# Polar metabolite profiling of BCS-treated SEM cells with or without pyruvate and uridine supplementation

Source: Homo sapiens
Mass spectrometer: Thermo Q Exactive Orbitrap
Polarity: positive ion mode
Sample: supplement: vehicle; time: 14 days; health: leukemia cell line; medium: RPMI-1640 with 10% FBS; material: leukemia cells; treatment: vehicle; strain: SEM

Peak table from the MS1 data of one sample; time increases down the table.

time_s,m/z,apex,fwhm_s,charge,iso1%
1138,494.766,4.7e4,16,-,-
1142,168.946,2.8e5,9,-,-
1142,184.919,2.6e5,17,-,-
1142,306.857,2.0e5,16,-,-
1142,372.827,1.2e5,14,-,-
1142,202.180,6.5e4,106,-,-
1142,224.912,4.7e4,9,-,-
1144,250.891,3.9e5,17,-,-
1144,290.883,2.7e5,13,-,-
1144,356.854,1.3e5,9,-,-
1144,340.880,1.1e5,9,-,-
1144,396.846,9.8e4,9,-,-
1144,412.820,6.4e4,14,-,-
1144,334.872,6.3e4,11,-,-
1144,478.792,5.7e4,13,-,-
1144,462.818,5.4e4,9,-,-
1144,350.846,4.5e4,16,-,-
1144,142.122,3.7e4,101,-,-
1145,228.195,1.8e5,112,-,-
1147,139.111,6.4e4,107,-,-
1147,202.917,4.1e4,23,-,-
1148,312.899,5.1e4,36,-,-
1148,390.875,4.6e4,56,-,-
1152,226.180,1.3e5,110,1,16
1153,160.133,3.5e4,100,-,-
1155,184.180,1.5e5,123,-,-
1155,143.154,1.4e5,113,-,-
1155,115.075,3.5e4,98,-,-
1156,139.123,5.6e5,117,-,-
1156,244.190,9.0e4,106,-,-
1156,152.128,6.1e4,107,-,-
1156,177.148,3.8e4,100,-,-
1158,172.133,1.1e5,109,-,-
1158,214.090,6.4e4,97,-,-
1158,175.089,5.1e4,104,-,-
1158,190.107,4.7e4,104,-,-
1158,111.116,3.5e4,100,-,-
1159,234.917,3.4e5,20,-,-
1159,274.910,2.6e5,13,-,-
1159,340.880,1.2e5,11,-,-
1159,380.872,9.5e4,6,-,-
1159,446.844,6.4e4,6,-,-
1159,180.964,4.5e4,27,-,-
1161,140.971,8.4e4,61,-,-
1161,188.128,3.5e4,95,-,-
1163,168.123,7.0e4,101,-,-
1164,191.127,7.5e4,106,-,-
1164,213.159,6.6e4,106,-,-
1164,210.196,5.0e4,87,-,-
1164,228.231,4.6e4,101,-,-
1164,79.021,4.2e4,100,-,-
1164,125.096,3.5e4,95,-,-
1167,193.143,9.8e4,109,-,-
1169,304.247,9.2e4,109,-,-
1169,414.004,5.5e4,110,-,-
1169,115.094,5.5e4,106,-,-
1170,378.872,5.3e4,58,-,-
1172,140.126,5.1e4,103,-,-
1172,190.049,4.9e4,101,-,-
1174,173.080,1.4e5,117,-,-
1174,362.896,5.6e4,55,-,-
1174,138.055,4.2e4,100,-,-
1175,212.212,8.9e4,100,-,-
1175,120.023,6.1e4,67,-,-
1175,235.168,4.4e4,100,-,-
1175,221.016,4.3e4,56,-,-
1175,256.175,4.1e4,101,-,-
1177,309.226,8.1e4,110,-,-
1177,218.948,7.3e4,55,-,-
1177,177.054,6.1e4,106,-,-
1177,287.220,5.3e4,104,-,-
1177,219.982,4.0e4,53,-,-
1177,143.106,3.8e4,101,-,-
1177,448.348,3.5e4,86,-,-
1178,186.944,9.4e4,52,-,-
1178,380.872,7.5e4,9,-,-
1178,446.844,5.2e4,13,-,-
1178,226.936,5.0e4,55,-,-
1178,171.101,4.7e4,75,-,-
1178,153.127,3.5e4,101,-,-
1178,185.153,3.4e4,97,-,-
1181,130.050,6.3e4,106,-,-
1181,174.000,3.9e4,59,-,-
1183,250.987,5.4e4,103,-,-
1184,157.133,6.9e4,109,-,-
1184,202.921,6.0e4,53,-,-
1184,315.969,5.2e4,41,-,-
1184,98.096,3.9e4,104,-,-
1186,125.107,2.0e5,69,-,-
1186,186.196,6.6e4,97,-,-
1188,296.924,1.3e5,53,-,-
1188,438.838,5.0e4,56,-,-
1188,159.112,3.4e4,94,-,-
1189,123.040,1.9e5,80,-,-
1189,97.991,6.5e4,78,-,-
1189,211.096,5.9e4,107,-,-
1189,116.070,4.3e4,104,-,-
1189,102.013,3.6e4,64,-,-
1191,234.076,6.1e4,59,-,-
1191,422.862,4.4e4,50,-,-
1192,164.066,1.4e5,78,-,-
1192,104.070,9.4e4,104,-,-
1192,172.116,3.5e4,98,-,-
1192,418.891,3.5e4,38,-,-
1194,143.039,2.3e5,75,-,-
1194,197.016,1.2e5,56,-,-
1194,274.943,5.0e4,48,-,-
1194,180.044,4.1e4,77,-,-
1194,194.084,4.1e4,97,-,-
1194,162.076,3.7e4,95,-,-
1195,233.967,6.7e4,39,-,-
1195,155.990,4.0e4,58,-,-
1195,311.943,3.9e4,33,-,-
1195,179.990,3.5e4,55,-,-
1197,239.138,2.0e5,97,-,-
1197,161.050,1.1e5,70,-,-
1197,146.980,1.0e5,27,-,-
1197,198.000,9.3e4,55,-,-
1197,119.039,7.3e4,67,-,-
1197,237.169,6.8e4,101,-,-
1197,82.013,3.6e4,72,-,-
1199,374.901,1.7e5,47,-,-
1199,351.935,1.1e5,38,-,-
1199,297.958,7.7e4,48,-,-
1199,139.018,6.8e4,77,-,-
1199,375.935,5.3e4,38,-,-
1199,257.967,3.4e4,34,-,-
1684,1048.770,3.4e4,8,1,77
1686,1000.781,4.1e4,7,1,97
